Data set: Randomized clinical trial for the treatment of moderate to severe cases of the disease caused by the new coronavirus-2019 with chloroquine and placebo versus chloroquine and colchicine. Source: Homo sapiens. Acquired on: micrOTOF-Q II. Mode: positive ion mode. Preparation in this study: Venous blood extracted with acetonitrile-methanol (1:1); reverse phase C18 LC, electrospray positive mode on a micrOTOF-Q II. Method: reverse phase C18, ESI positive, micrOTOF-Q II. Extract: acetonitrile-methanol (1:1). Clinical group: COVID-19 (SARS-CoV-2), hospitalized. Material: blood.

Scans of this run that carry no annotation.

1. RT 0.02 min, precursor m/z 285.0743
91.0467 56
104.0326 100
111.1145 58
125.0118 41
153.9208 53
193.0672 100
257.0681 51
269.0771 31

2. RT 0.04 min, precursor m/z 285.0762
90.9365 25
98.9928 48
105.0316 21
114.0232 39
117.0606 100
120.0747 60
125.0071 45
127.0142 65
131.8519 31
134.0504 56
143.0555 45
144.0172 43
152.0186 59
165.2059 21
196.0595 68
222.0724 32
257.0659 63
259.0823 45

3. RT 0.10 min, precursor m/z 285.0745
104.0495 3
113.0163 3
114.0224 4
138.0098 6
144.0457 5
181.8111 6
257.0861 6
259.0739 3
276.8814 3
285.0738 100

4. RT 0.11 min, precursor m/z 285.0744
105.0300 8
107.0618 4
115.0037 6
116.0644 4
119.0660 6
125.0041 3
126.0023 4
130.0383 4
135.1086 5
154.0336 4
200.2510 1
235.1524 5
257.0865 6
259.0915 2
285.0742 100

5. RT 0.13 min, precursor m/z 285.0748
81.9624 3
91.0482 8
101.0055 1
114.0127 6
116.8641 2
117.0119 2
125.0151 4
130.0609 4
140.9257 1
195.0976 4
204.0929 4
255.2019 2
258.0751 4
259.0833 5
266.8405 6
269.0562 3
285.0791 100

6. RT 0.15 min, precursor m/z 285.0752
91.0443 4
98.9892 2
117.0482 4
125.0120 8
144.0099 4
147.0635 4
153.9986 5
168.1638 2
173.1492 2
241.2172 1
255.0568 4
255.8893 1
257.1120 4
259.8741 3
282.9980 1
285.0712 100

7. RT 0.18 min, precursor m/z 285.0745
90.8978 2
97.0545 4
97.1001 7
103.0480 4
105.0269 4
116.0374 3
117.0550 6
118.0632 3
119.0673 3
126.0166 6
134.0610 4
139.0075 3
155.0400 5
156.0441 5
165.0631 4
257.0692 14
259.0762 3
285.0764 100

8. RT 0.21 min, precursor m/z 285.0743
89.0298 2
91.0427 10
116.0431 5
117.0609 4
130.0294 4
138.8931 2
144.0589 6
148.9816 4
150.0086 2
154.0374 2
160.9895 5
165.0607 4
180.0724 4
229.7882 6
244.8234 2
257.0862 7
269.0781 3
285.0783 100

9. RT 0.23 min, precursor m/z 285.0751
88.9916 1
91.0470 6
105.0328 3
118.0463 4
119.0651 8
124.0069 3
125.0152 6
133.9031 1
134.0072 6
153.0693 5
165.0571 4
184.0959 1
191.0753 4
214.9030 1
226.0297 1
256.0630 8
259.0918 4
285.0760 100

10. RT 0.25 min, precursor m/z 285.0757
92.9025 1
105.0505 10
118.0616 8
119.0660 9
130.0212 4
140.0204 5
154.0357 2
175.9685 1
178.0228 5
209.2385 3
257.0742 7
281.9336 2
282.7222 5
285.0748 100

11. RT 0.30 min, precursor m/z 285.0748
85.9140 1
89.0440 4
99.0015 9
104.0217 4
117.0432 16
118.0573 7
125.0138 3
147.0616 7
202.0549 1
257.0723 5
258.0662 4
259.0808 6
285.0768 100

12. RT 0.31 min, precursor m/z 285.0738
91.0468 6
99.0110 2
103.0692 4
117.0534 4
118.0591 4
125.0133 6
127.0069 4
154.0406 4
165.0706 3
257.0742 8
271.0317 4
280.8812 4
285.0761 100

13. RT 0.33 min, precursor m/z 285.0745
86.9511 3
103.0327 2
104.0402 4
115.0317 3
116.0616 3
125.0665 1
127.0123 4
130.0410 3
149.9891 3
196.1526 2
257.0692 2
285.0762 100

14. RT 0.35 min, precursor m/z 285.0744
116.0506 5
118.0812 1
119.0575 5
124.9965 4
144.0582 6
147.0664 5
155.0685 5
241.1069 2
256.7564 1
257.0815 9
285.0740 100

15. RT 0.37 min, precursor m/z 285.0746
91.0525 8
104.0387 5
105.0247 4
108.9445 4
116.0881 2
117.0449 5
117.9160 2
118.0614 5
119.0732 9
126.9992 4
143.0510 2
155.9689 3
184.9275 3
255.7778 2
257.0797 4
259.0947 3
269.0425 4
285.0764 100

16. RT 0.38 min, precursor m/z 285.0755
69.9994 7
90.8951 5
92.0512 10
110.9971 2
116.0736 6
118.0641 5
119.0654 8
143.0549 4
151.8893 1
153.0073 5
153.9994 4
194.2018 2
206.0819 5
257.0764 3
266.8492 7
285.0766 100

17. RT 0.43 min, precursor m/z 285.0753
65.0804 17
91.0459 80
99.9925 52
104.0418 88
107.0847 39
114.0314 37
117.0540 65
118.0555 100
125.0106 55
138.0097 29
141.0541 10
257.0693 70
258.0687 43
259.1515 7

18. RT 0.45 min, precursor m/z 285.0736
47.0154 2
98.9448 7
98.9880 5
108.0028 5
117.0500 9
124.9292 1
154.0337 4
173.0647 6
257.0684 4
259.0648 4
285.0720 100

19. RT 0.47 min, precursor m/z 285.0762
113.9610 5
115.0033 1
118.0755 4
119.0764 3
125.0108 4
140.0220 8
143.0526 7
147.0600 4
154.0349 10
255.1219 5
257.0735 2
269.1092 5
269.7545 1
270.9666 1
283.0684 1
285.0745 100

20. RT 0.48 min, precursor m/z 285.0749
83.9897 2
104.0723 4
119.0642 3
125.0147 5
127.0090 4
155.0189 2
206.0054 4
206.1332 2
255.0617 2
258.1244 6
258.2916 1
259.0822 2
259.2547 1
285.0749 100

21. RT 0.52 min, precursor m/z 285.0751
116.0372 2
119.0662 6
125.0128 3
155.0392 2
206.7541 3
208.0948 5
240.7445 1
256.0776 2
257.0768 5
257.3064 1
263.8285 1
268.1319 3
285.0723 100

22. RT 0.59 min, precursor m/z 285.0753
70.9654 1
98.9602 3
104.0423 9
115.0748 3
117.0157 2
117.0584 2
125.0394 5
126.0271 4
167.1564 2
180.0745 4
193.0839 5
254.0282 5
257.0558 2
258.0754 5
283.2709 4
285.0759 100

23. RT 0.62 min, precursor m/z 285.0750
100.0488 2
104.0387 1
105.0413 3
113.0041 3
115.9544 3
118.0617 7
119.0972 3
132.0372 4
147.0593 2
154.0371 1
165.0678 1
255.0740 4
257.0675 2
269.0267 3
271.0330 3
282.8951 4
285.0743 100

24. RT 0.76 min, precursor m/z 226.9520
78.8797 8
90.9677 38
96.9135 18
98.9166 28
104.9940 100
106.0120 4
168.0593 26
206.8728 26

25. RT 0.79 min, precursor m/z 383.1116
96.9150 40
98.9705 33
203.0450 100
204.1066 38
205.9371 11
265.0226 27
267.0401 30
268.9487 46
276.9614 19
278.8592 34
284.8238 40
286.1393 20
287.9439 26
312.9171 17
342.9663 18
346.1082 39
346.1926 22
360.9871 26

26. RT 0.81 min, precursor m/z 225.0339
91.0473 16
96.9207 12
98.9105 30
104.9898 100
114.0595 21
116.0653 9
116.9848 9

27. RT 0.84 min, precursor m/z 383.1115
96.9151 18
142.9387 15
148.9552 7
164.9196 13
203.0525 100
204.0564 26
248.7873 9
255.7225 3
257.9887 15
268.1271 16
278.9006 6
286.9954 11
318.0092 13
322.0815 10
322.9752 6
324.1213 20
337.2531 11
363.8910 7

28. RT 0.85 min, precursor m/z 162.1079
98.0553 20
102.0960 16
102.9485 5
103.0337 100

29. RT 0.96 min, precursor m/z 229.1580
96.0096 3
96.0748 14
97.0800 5
98.0593 3
102.0773 2
114.0615 100
114.9223 1
115.0694 9
116.0629 2
118.0791 14
124.1684 1
130.0626 2
142.0807 11
149.0852 2
170.0750 2

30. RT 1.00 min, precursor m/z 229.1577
96.0752 60
97.0728 5
98.0592 5
107.0818 3
114.0624 100
114.8944 1
115.0604 13
116.0643 2
118.0848 13
119.0803 6
124.0679 4
128.9469 5
142.0825 39
142.9326 2
225.7488 3

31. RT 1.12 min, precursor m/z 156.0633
99.0222 22
110.0581 100
137.0414 15
138.0493 19

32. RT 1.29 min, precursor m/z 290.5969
102.0370 42
104.0762 25
109.0835 39
114.0542 100
115.0276 47
115.9562 41
119.9989 41
120.0786 34
121.0808 85
124.0991 50
125.0098 42
126.0124 41
132.0589 76
160.0540 59
188.0790 37
212.9870 26
271.1033 51
276.1173 34

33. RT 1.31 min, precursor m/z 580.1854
100.0156 46
102.0507 100
112.0380 51
132.0920 68
156.9992 48
228.0282 39
293.0810 86
295.0299 40
310.9928 45
315.2173 51
323.1425 38
346.0161 91
346.9934 42
381.9816 61
434.9315 53
459.0933 47
533.6527 50
580.1880 89

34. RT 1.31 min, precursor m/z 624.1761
94.0603 2
100.0164 4
101.0610 3
102.0290 5
122.0534 11
128.0119 2
345.9965 2
362.0796 37
363.0861 3
364.0723 3
388.1007 2
389.0868 2
442.1157 2
579.1619 2
580.1884 100
581.1866 34
582.1871 16
583.1834 6

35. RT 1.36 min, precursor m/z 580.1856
102.0443 97
103.0550 13
114.0490 10
132.0584 16
157.9620 12
284.0626 17
293.0910 100
302.0266 14
302.1203 10
315.0975 12
341.9936 13
346.0100 13
346.9945 19
362.0826 27
372.0109 12
454.9716 14
464.1515 17
557.2767 13

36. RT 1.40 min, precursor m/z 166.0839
91.0480 10
92.0494 2
93.0645 4
102.0400 8
103.0494 85
104.0512 13
107.0460 5
118.0600 3
119.0706 1
120.0770 100
121.0773 16
122.0892 1
131.0464 2

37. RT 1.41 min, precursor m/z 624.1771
100.0157 6
102.0320 4
122.0552 9
287.0510 3
331.0587 4
345.9984 3
362.0800 31
363.0813 5
364.0757 4
388.0913 4
410.1392 3
442.1086 4
511.0745 2
580.1891 100
580.3857 4
581.1902 31
582.1872 15
583.1960 4

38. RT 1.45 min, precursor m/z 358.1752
94.0530 10
96.0726 26
100.0212 9
103.0654 15
114.0379 14
120.0022 10
120.0751 15
122.0608 15
123.1017 12
126.0312 12
141.0798 11
247.0880 10
285.1191 7
300.0168 10
311.1308 10
322.1293 13
341.2583 8
358.1704 100

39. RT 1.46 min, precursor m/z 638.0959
102.0528 1
114.0519 4
132.0589 10
133.0690 1
160.0603 4
293.0931 100
294.0978 11
295.1047 2
347.0110 2
358.1731 1

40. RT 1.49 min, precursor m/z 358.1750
96.0740 24
98.0647 13
101.0677 19
102.0391 14
110.9824 11
114.0306 17
122.1039 24
124.0733 10
126.0309 20
132.0557 15
140.0678 11
143.1120 11
175.0807 13
253.0228 14
299.9982 10
312.9947 12
313.1189 12
358.1727 100

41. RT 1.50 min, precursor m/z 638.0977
102.0529 2
114.0524 3
132.0603 14
160.0605 2
292.8406 1
293.0940 100
294.0941 15
295.1055 2
347.0160 2
358.1759 2

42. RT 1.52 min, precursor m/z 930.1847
132.0561 9
293.0948 100
294.0974 45
295.1069 22
331.0572 8
344.6981 9
348.0201 8
349.0062 17
637.3855 5
638.0858 21
638.8588 7
639.0980 30
640.0987 44
640.9156 6
641.0868 26
642.0831 10
681.2022 14
756.1964 10

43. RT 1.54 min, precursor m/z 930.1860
133.0687 14
138.0774 11
293.0914 100
294.1053 55
295.1039 54
349.0077 12
350.9960 13
518.2186 12
598.1890 12
638.0874 33
639.0978 75
639.2922 18
640.1109 75
641.0938 34
642.1135 11
695.2799 18
745.1348 10
815.2031 10

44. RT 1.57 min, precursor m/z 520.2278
94.0636 10
101.0266 10
102.0472 22
114.0283 11
132.0605 18
133.0677 9
293.0937 100
294.0960 38
302.1180 8
346.0023 22
347.0264 9
356.9891 10
358.1704 34
359.0183 8
360.1637 10
368.3195 10
383.1606 11
518.0787 8

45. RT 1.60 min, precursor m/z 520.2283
107.0505 10
112.0354 15
114.0659 23
121.0811 20
132.0625 19
165.0490 12
176.0899 11
284.1198 16
293.0972 100
293.8993 13
294.0983 44
302.0139 16
346.0084 19
358.1477 29
360.1691 12
377.1331 14
378.0989 11
520.2256 47

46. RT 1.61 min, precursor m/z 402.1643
93.0491 18
94.0599 35
96.0745 97
99.0186 25
100.0173 32
101.0682 15
102.0316 73
106.0620 13
107.0720 15
111.0218 16
112.0200 13
114.0350 22
121.0614 20
122.0892 63
126.0329 63
140.0992 24
358.1761 100
359.1724 22

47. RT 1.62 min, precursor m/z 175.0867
99.9079 14
102.0404 100
104.0235 24
115.0420 22

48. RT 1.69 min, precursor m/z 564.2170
94.0592 7
100.0166 6
102.0326 10
112.0194 3
122.0587 14
126.0352 4
175.0808 3
266.0977 5
284.1085 31
285.1178 4
302.1192 29
358.1737 17
359.1725 4
382.1460 8
502.2171 7
520.2265 100
521.2286 25
522.2250 9

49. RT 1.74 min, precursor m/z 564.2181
94.0589 8
100.0157 6
102.0320 12
112.0187 7
122.0585 13
126.0331 6
266.1003 6
284.1082 34
285.1106 4
302.1194 33
303.1260 4
358.1732 12
359.1816 4
382.1457 7
502.2147 6
520.2269 100
521.2294 28
522.2274 9

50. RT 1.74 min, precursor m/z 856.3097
122.0520 3
140.1021 4
175.0878 6
266.0939 3
284.0968 3
285.1081 4
303.1289 4
316.0795 3
358.1682 4
359.1788 3
520.2263 70
521.2271 100
522.2281 42
523.2391 14
564.2160 7
565.2249 13
566.2214 5
580.1129 2

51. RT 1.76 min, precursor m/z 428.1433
100.0126 9
102.0285 4
112.0139 4
114.0314 5
120.0795 5
140.0191 4
152.0528 4
244.0620 3
270.0379 10
288.0541 31
337.0932 10
365.0754 40
366.0788 4
367.0657 8
382.1245 3
383.1447 5
410.1467 9
428.1413 100

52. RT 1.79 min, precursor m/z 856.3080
102.0347 5
122.0544 5
266.1022 6
284.1103 7
285.1045 3
286.1896 3
293.0988 6
302.1216 3
360.1737 3
382.1537 6
520.2213 74
521.2298 100
521.7905 3
522.2289 53
523.2286 8
565.2231 16
566.2089 13
648.0217 3

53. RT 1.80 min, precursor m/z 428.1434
94.0612 4
100.0190 5
112.0118 4
113.0217 4
114.0454 12
118.0689 5
140.0185 10
270.0285 4
288.0491 23
289.0461 7
290.0400 6
337.0752 11
365.0745 29
366.0773 7
371.3758 4
387.8459 6
410.1254 8
428.1393 100

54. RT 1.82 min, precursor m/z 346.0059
95.0542 12
97.0693 25
98.0649 7
99.0887 15
100.9521 5
101.9580 7
111.0881 31
112.0980 51
113.1047 5
113.9544 15
115.9742 8
119.0646 7
156.9991 9
162.9871 5
258.0341 22
302.0177 100
303.0145 18
346.0028 10

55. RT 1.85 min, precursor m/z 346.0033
95.0471 5
97.0750 15
98.0745 10
111.0056 5
111.0899 18
112.0953 99
113.0970 9
113.9771 7
115.9624 6
126.0069 5
127.9751 9
131.9698 10
145.9901 7
258.0278 27
294.0807 7
299.0387 7
302.0161 100
303.0172 14

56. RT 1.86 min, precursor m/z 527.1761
88.0272 6
102.0489 100
103.0489 12
114.0500 19
132.0622 30
160.0550 8
217.0803 7
235.1028 7
291.6848 4
292.7833 3
293.0999 59
294.0973 5
331.0447 4
345.9978 9
346.9933 7
367.0757 6
389.8607 4
467.6851 7

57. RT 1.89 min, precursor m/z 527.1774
102.0481 100
103.0538 13
114.0597 12
114.9397 2
115.0176 4
132.0628 26
161.0567 3
217.0636 6
235.0937 18
235.7444 2
292.9517 2
293.0912 69
294.0952 11
295.1118 7
302.0143 7
309.9195 3
346.0222 10
370.1194 4

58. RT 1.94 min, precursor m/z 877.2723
160.0500 5
213.2403 3
292.8087 1
292.9583 2
293.0902 100
293.2520 3
293.8594 2
294.0916 31
294.2102 5
295.1023 26
313.8734 2
370.2509 3
701.1320 4
820.2023 1
862.3838 2

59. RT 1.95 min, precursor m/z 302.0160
102.0845 100
103.0896 13
103.9977 2
108.0868 19
123.0378 9
123.1145 7
129.1266 7
138.0584 10
146.8456 2
278.0698 3
286.1163 4

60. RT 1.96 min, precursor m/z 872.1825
160.0580 11
293.0883 100
294.1137 13
332.8094 9
346.0471 7
347.0191 13
520.2014 10
520.3181 7
521.2053 8
536.0796 15
580.1900 11
581.1125 24
581.3145 15
582.0925 10
638.1158 9
685.1157 8
690.2472 10
753.2350 12

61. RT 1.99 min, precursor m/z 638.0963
114.0520 2
132.0650 12
160.0574 2
293.0937 100
294.0966 14
295.1053 2
345.0038 1
346.0054 2
347.0224 1
349.0040 2

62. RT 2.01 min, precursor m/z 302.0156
102.0799 100
265.0981 12

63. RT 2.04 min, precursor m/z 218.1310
94.0529 15
97.0697 100
99.0886 34
100.1014 9
102.0452 8
104.0422 7
104.9910 10
106.0613 21
117.0516 11
118.0556 10
119.0626 6
125.0699 20
127.0331 9
128.0024 7
129.0393 6
144.0988 8
146.0498 7
159.0967 6

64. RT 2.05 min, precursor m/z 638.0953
132.0611 14
160.0661 2
293.0949 100
294.0943 19
295.1050 1
346.0235 1
347.0229 1
349.0091 1

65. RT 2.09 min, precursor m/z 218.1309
84.0561 15
94.0595 16
97.0699 75
97.9982 13
98.0757 25
99.0890 100
101.0719 18
103.0528 15
104.0459 19
105.0424 15
106.0715 16
115.0438 14
118.0597 22
125.0694 23
129.0413 14
132.0753 32
144.0389 15
146.0520 16

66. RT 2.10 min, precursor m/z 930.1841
261.0186 5
293.1020 50
294.1021 80
294.2762 11
294.9095 9
295.0976 27
296.0969 23
297.2208 13
314.9251 12
349.0067 58
449.9530 23
520.2240 18
547.8947 8
638.0809 25
639.1077 74
640.0985 100
641.1115 53
769.7099 17

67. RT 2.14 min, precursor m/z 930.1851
161.0634 13
254.0095 8
292.3137 6
293.0901 100
294.0954 42
295.0989 13
333.0553 7
333.2856 8
347.0102 11
349.0513 12
444.4150 13
566.5571 6
638.1072 47
639.1137 19
640.1038 35
641.0820 11
641.5726 6
756.1098 10

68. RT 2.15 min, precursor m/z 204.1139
89.0329 5
91.0474 29
94.0594 17
102.0397 5
103.0493 13
104.0450 10
111.0485 3
115.0494 100
116.0539 17
117.0521 62
118.0617 49
130.0592 24
132.0730 4
142.0538 3
143.0727 3
144.0821 13
146.0557 39
147.0595 5

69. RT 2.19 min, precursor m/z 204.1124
89.0298 8
91.0485 15
94.0598 8
102.0452 5
103.0497 24
104.0502 5
115.0513 100
116.0525 13
117.0565 43
118.0593 62
119.0790 4
130.0636 11
131.0654 6
132.0696 4
142.0558 7
143.0632 14
144.0791 5
146.0598 16

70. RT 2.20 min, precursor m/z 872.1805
108.0397 9
126.0518 9
132.0528 11
133.1125 7
288.9919 11
293.0980 70
295.0845 7
297.1429 8
358.8101 8
366.1354 10
421.0387 10
422.2167 100
580.1025 9
581.0772 15
582.0848 13
583.0994 10
584.2748 11
657.2358 19

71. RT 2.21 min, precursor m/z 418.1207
94.0599 41
94.9982 8
102.0454 52
104.1426 16
121.0731 62
125.0141 100
154.0755 42
242.1996 69
303.0182 37
303.8680 41
340.9901 26
346.9613 44
357.1001 47
358.1501 41
418.1191 79

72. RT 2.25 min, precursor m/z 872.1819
126.0473 21
149.1976 9
293.0956 100
326.7275 6
410.4289 6
422.2275 43
429.6555 6
581.0855 35
582.0900 38
582.7468 7
583.0729 20
584.2569 34
585.0385 6
585.2787 15
585.8120 9
657.2559 57
754.0589 13
794.3417 23

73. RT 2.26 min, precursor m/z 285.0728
103.0567 5
117.0532 5
118.0673 7
119.0664 2
143.0622 7
147.0694 4
162.9916 3
180.0126 1
257.0704 7
285.0763 100

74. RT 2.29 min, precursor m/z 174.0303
97.9423 17
99.0358 57
101.5308 4
102.0435 100
102.1601 6
102.7813 8
